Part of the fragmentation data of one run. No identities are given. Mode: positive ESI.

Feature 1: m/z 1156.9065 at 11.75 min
216.935 ... 0.04; 226.955 ... 0.10; 362.927 ... 0.10; 430.910 ... 0.09; 447.903 ... 0.04; 491.306 ... 0.04; 494.566 ... 1.00; 495.571 ... 0.32; 496.576 ... 0.07; 687.442 ... 0.07

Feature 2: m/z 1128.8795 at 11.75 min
226.957 ... 0.10; 310.927 ... 0.05; 362.929 ... 0.06; 462.856 ... 0.04; 466.536 ... 1.00; 467.537 ... 0.50; 468.536 ... 0.04; 566.891 ... 0.06; 650.867 ... 0.07; 685.427 ... 0.10

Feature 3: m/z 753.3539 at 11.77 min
226.952 ... 0.07; 430.919 ... 0.07; 685.438 ... 1.00; 686.441 ... 0.38; 687.443 ... 0.20; 705.495 ... 0.07; 709.380 ... 0.23; 710.385 ... 0.17; 711.387 ... 0.10; 712.386 ... 0.09

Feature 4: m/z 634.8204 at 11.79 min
124.922 ... 0.13; 158.966 ... 0.65; 226.953 ... 1.00; 294.971 ... 0.11; 306.187 ... 0.10; 362.927 ... 0.77; 430.913 ... 0.50; 431.913 ... 0.11; 498.906 ... 0.10; 631.439 ... 0.11

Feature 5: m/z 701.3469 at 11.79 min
158.964 ... 0.64; 226.952 ... 1.00; 362.929 ... 0.26; 430.915 ... 0.97; 431.918 ... 0.27; 498.903 ... 0.20; 566.885 ... 0.37; 698.481 ... 0.23; 698.988 ... 0.39; 699.489 ... 0.33

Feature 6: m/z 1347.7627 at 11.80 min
226.949 ... 0.06; 505.230 ... 0.03; 566.893 ... 0.03; 637.341 ... 0.03; 685.435 ... 1.00; 686.335 ... 0.04; 686.439 ... 0.67; 687.436 ... 0.08; 906.839 ... 0.04; 1110.852 ... 0.03

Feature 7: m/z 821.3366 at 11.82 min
158.105 ... 0.12; 161.106 ... 0.25; 226.955 ... 0.37; 430.918 ... 0.11; 430.947 ... 0.12; 479.228 ... 0.11; 634.862 ... 0.13; 685.434 ... 1.00; 686.441 ... 0.64; 819.571 ... 0.14

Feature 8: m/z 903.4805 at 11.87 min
226.952 ... 1.00; 241.173 ... 0.17; 294.934 ... 0.12; 362.926 ... 0.25; 430.910 ... 0.21; 498.900 ... 0.16; 515.241 ... 0.13; 702.862 ... 0.17; 770.854 ... 0.18; 838.836 ... 0.11

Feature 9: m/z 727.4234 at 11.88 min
685.436 ... 1.00; 686.440 ... 0.41; 687.443 ... 0.10; 688.445 ... 0.03

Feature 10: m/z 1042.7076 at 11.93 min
158.965 ... 0.27; 226.952 ... 1.00; 362.928 ... 0.56; 430.910 ... 0.46; 498.900 ... 0.18; 702.871 ... 0.19; 770.846 ... 0.64; 771.874 ... 0.21; 838.839 ... 0.26; 906.826 ... 0.49

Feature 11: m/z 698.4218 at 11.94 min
158.965 ... 0.28; 226.952 ... 1.00; 294.944 ... 0.24; 311.289 ... 0.16; 362.920 ... 0.23; 430.914 ... 0.80; 498.911 ... 0.12; 566.893 ... 0.29; 694.513 ... 0.11; 696.643 ... 0.11

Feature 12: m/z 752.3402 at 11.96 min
226.953 ... 0.33; 362.928 ... 0.19; 685.434 ... 0.26; 686.443 ... 0.21; 709.379 ... 1.00; 710.385 ... 0.79; 711.381 ... 0.58; 712.382 ... 0.24; 713.385 ... 0.17; 750.549 ... 0.16

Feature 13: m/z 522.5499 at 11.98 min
226.951 ... 0.30; 270.313 ... 0.45; 287.174 ... 0.17; 315.979 ... 0.17; 320.863 ... 0.18; 365.231 ... 0.21; 388.856 ... 0.19; 455.319 ... 0.18; 464.517 ... 0.19; 520.582 ... 1.00

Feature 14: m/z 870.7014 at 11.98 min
158.964 ... 0.10; 226.952 ... 1.00; 362.929 ... 0.12; 430.913 ... 0.16; 498.909 ... 0.12; 533.256 ... 0.11; 566.890 ... 0.29; 592.268 ... 0.13; 634.872 ... 0.11; 702.864 ... 0.17

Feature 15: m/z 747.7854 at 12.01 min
158.964 ... 0.13; 226.953 ... 0.24; 430.903 ... 0.15; 453.223 ... 0.12; 494.563 ... 0.12; 693.355 ... 0.16; 709.376 ... 1.00; 710.381 ... 0.44; 711.378 ... 0.43; 712.378 ... 0.13

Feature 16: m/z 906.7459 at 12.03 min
158.964 ... 0.17; 226.951 ... 1.00; 227.957 ... 0.16; 294.936 ... 0.22; 362.925 ... 0.43; 430.918 ... 0.36; 498.907 ... 0.22; 566.887 ... 0.23; 634.876 ... 0.26; 770.854 ... 0.40

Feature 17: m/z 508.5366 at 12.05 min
110.914 ... 0.31; 196.211 ... 0.30; 256.262 ... 0.34; 256.302 ... 0.48; 263.160 ... 0.34; 300.975 ... 0.32; 371.160 ... 0.46; 439.154 ... 0.41; 505.542 ... 0.40; 506.560 ... 1.00

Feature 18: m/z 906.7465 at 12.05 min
158.966 ... 0.13; 226.952 ... 1.00; 362.927 ... 0.43; 466.528 ... 0.16; 498.902 ... 0.14; 566.886 ... 0.19; 634.878 ... 0.23; 702.866 ... 0.48; 770.851 ... 0.21; 904.566 ... 0.14

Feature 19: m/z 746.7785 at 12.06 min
226.955 ... 0.14; 269.092 ... 0.13; 362.922 ... 0.11; 453.207 ... 0.12; 675.644 ... 0.12; 694.360 ... 0.13; 705.504 ... 0.10; 709.381 ... 1.00; 710.387 ... 0.28; 715.988 ... 0.11

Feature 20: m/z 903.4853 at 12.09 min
226.952 ... 1.00; 362.925 ... 0.25; 430.912 ... 0.41; 466.537 ... 0.12; 498.907 ... 0.21; 566.889 ... 0.17; 634.875 ... 0.22; 702.863 ... 0.38; 770.848 ... 0.24; 838.837 ... 0.18

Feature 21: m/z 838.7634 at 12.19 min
158.963 ... 0.17; 226.952 ... 1.00; 294.940 ... 0.13; 362.927 ... 0.17; 430.913 ... 0.37; 498.903 ... 0.11; 566.891 ... 0.45; 634.877 ... 0.25; 702.863 ... 0.40; 703.866 ... 0.13

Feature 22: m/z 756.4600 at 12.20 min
158.963 ... 0.59; 226.949 ... 1.00; 263.045 ... 0.30; 362.931 ... 0.33; 430.912 ... 0.38; 624.861 ... 0.38; 685.429 ... 0.44; 695.368 ... 0.31; 711.368 ... 0.27; 712.377 ... 0.52

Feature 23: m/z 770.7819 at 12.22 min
158.963 ... 0.38; 226.953 ... 1.00; 227.952 ... 0.13; 362.927 ... 0.29; 430.912 ... 0.47; 498.900 ... 0.46; 566.885 ... 0.34; 634.867 ... 0.18; 727.476 ... 0.20; 728.486 ... 0.13

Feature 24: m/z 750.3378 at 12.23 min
226.952 ... 0.36; 362.925 ... 0.14; 447.904 ... 0.16; 494.565 ... 0.18; 498.951 ... 0.14; 709.381 ... 1.00; 710.383 ... 0.70; 711.372 ... 0.69; 746.844 ... 0.18; 747.863 ... 0.19

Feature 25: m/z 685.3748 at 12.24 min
90.061 ... 0.39; 158.965 ... 0.54; 226.951 ... 1.00; 283.268 ... 0.38; 343.017 ... 0.36; 430.913 ... 0.64; 460.837 ... 0.36; 498.909 ... 0.58; 664.451 ... 0.39; 683.431 ... 0.36

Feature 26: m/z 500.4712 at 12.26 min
158.962 ... 0.19; 159.010 ... 0.03; 159.966 ... 0.04; 184.887 ... 0.04; 226.952 ... 1.00; 227.955 ... 0.04; 362.925 ... 0.15; 430.902 ... 0.05; 496.569 ... 0.04; 497.581 ... 0.07

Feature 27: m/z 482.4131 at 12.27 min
227.251 ... 0.17; 282.321 ... 0.19; 313.103 ... 0.17; 324.325 ... 0.16; 353.321 ... 0.17; 370.326 ... 0.30; 371.174 ... 0.18; 371.332 ... 0.30; 439.151 ... 0.17; 480.549 ... 1.00

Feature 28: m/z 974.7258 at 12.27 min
158.966 ... 0.21; 226.951 ... 1.00; 294.936 ... 0.18; 362.925 ... 0.47; 430.909 ... 0.26; 566.890 ... 0.37; 702.861 ... 0.20; 703.877 ... 0.18; 770.854 ... 0.38; 838.833 ... 0.38

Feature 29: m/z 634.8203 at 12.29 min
158.963 ... 0.51; 177.097 ... 0.10; 226.952 ... 1.00; 362.925 ... 0.80; 363.931 ... 0.10; 430.915 ... 0.72; 431.917 ... 0.10; 498.903 ... 0.20; 631.438 ... 0.10; 632.553 ... 0.14

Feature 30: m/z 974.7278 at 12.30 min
158.965 ... 0.21; 226.952 ... 1.00; 294.941 ... 0.21; 362.926 ... 0.57; 430.913 ... 0.75; 566.890 ... 0.26; 634.872 ... 0.20; 702.863 ... 0.34; 770.854 ... 0.30; 838.845 ... 0.33

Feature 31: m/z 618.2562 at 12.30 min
315.058 ... 1.00; 316.060 ... 0.21; 317.058 ... 0.52; 333.068 ... 0.95; 334.071 ... 0.27; 335.067 ... 0.46; 521.229 ... 0.58; 522.235 ... 0.22; 577.285 ... 0.64; 579.286 ... 0.34

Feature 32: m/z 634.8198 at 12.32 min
158.964 ... 0.26; 159.967 ... 0.08; 226.952 ... 0.76; 294.938 ... 0.10; 362.928 ... 1.00; 363.932 ... 0.10; 430.916 ... 0.57; 431.917 ... 0.09; 498.901 ... 0.25; 633.208 ... 0.08

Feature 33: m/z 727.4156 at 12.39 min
226.952 ... 0.11; 323.159 ... 0.04; 373.775 ... 0.04; 430.915 ... 0.09; 498.891 ... 0.06; 685.429 ... 1.00; 686.433 ... 0.57; 687.435 ... 0.16; 688.433 ... 0.05; 725.569 ... 0.04

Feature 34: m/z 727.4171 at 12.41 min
158.964 ... 0.05; 200.953 ... 0.05; 226.951 ... 0.16; 252.882 ... 0.05; 420.880 ... 0.05; 466.550 ... 0.04; 685.434 ... 1.00; 686.439 ... 0.36; 687.437 ... 0.16; 688.435 ... 0.06

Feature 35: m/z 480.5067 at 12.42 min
158.960 ... 0.45; 203.918 ... 0.49; 226.951 ... 0.65; 242.287 ... 0.41; 263.137 ... 0.47; 285.208 ... 0.55; 418.356 ... 0.43; 423.173 ... 0.50; 477.291 ... 0.43; 478.541 ... 1.00

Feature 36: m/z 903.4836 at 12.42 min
226.952 ... 1.00; 227.961 ... 0.19; 228.956 ... 0.09; 362.928 ... 0.29; 430.918 ... 0.20; 498.898 ... 0.17; 634.880 ... 0.21; 702.860 ... 0.15; 770.852 ... 0.26; 770.920 ... 0.14

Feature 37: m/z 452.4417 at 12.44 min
216.924 ... 0.41; 218.921 ... 0.43; 226.955 ... 0.38; 228.234 ... 1.00; 260.056 ... 0.33; 261.023 ... 0.40; 284.291 ... 0.37; 371.155 ... 0.36; 414.276 ... 0.33; 414.430 ... 0.42

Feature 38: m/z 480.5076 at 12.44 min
138.055 ... 0.71; 242.278 ... 1.00; 242.942 ... 0.53; 320.862 ... 0.52; 371.162 ... 0.60; 377.194 ... 0.69; 410.922 ... 0.56; 430.900 ... 0.61; 478.392 ... 0.65; 478.518 ... 0.51

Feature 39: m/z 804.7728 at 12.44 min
146.117 ... 0.16; 158.965 ... 0.08; 226.952 ... 1.00; 294.938 ... 0.11; 362.933 ... 0.23; 430.918 ... 0.25; 447.893 ... 0.09; 464.889 ... 0.07; 498.899 ... 0.18; 566.888 ... 0.08

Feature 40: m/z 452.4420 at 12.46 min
144.133 ... 0.41; 151.083 ... 0.43; 221.237 ... 0.40; 226.949 ... 0.68; 228.232 ... 1.00; 256.259 ... 0.37; 371.156 ... 0.57; 423.040 ... 0.44; 428.744 ... 0.38; 450.237 ... 0.37

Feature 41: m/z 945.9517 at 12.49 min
226.952 ... 0.24; 294.935 ... 0.08; 352.895 ... 0.08; 430.914 ... 0.09; 494.563 ... 1.00; 495.572 ... 0.18; 498.894 ... 0.07; 558.372 ... 0.08; 566.888 ... 0.07; 943.648 ... 0.08

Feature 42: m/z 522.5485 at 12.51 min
158.950 ... 0.07; 226.931 ... 0.08; 254.260 ... 0.06; 292.296 ... 0.04; 362.902 ... 0.07; 379.277 ... 0.04; 430.876 ... 0.06; 453.117 ... 0.04; 520.534 ... 0.36; 522.548 ... 1.00

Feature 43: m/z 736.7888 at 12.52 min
158.950 ... 0.50; 226.930 ... 1.00; 294.913 ... 0.13; 362.892 ... 0.22; 364.910 ... 0.11; 430.874 ... 0.48; 494.533 ... 0.13; 612.371 ... 0.10; 641.082 ... 0.10; 733.479 ... 0.11

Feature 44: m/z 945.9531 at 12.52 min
158.946 ... 0.17; 226.928 ... 0.22; 294.906 ... 0.18; 362.893 ... 0.11; 430.875 ... 0.25; 494.520 ... 1.00; 495.526 ... 0.20; 496.522 ... 0.12; 498.848 ... 0.17; 676.790 ... 0.12

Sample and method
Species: Cyanobacteria
MS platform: maXis
Preparation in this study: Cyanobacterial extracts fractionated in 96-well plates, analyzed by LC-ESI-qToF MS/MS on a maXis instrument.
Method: LC-ESI-qToF MS/MS, maXis
Study: Cyanobacteria
Accession: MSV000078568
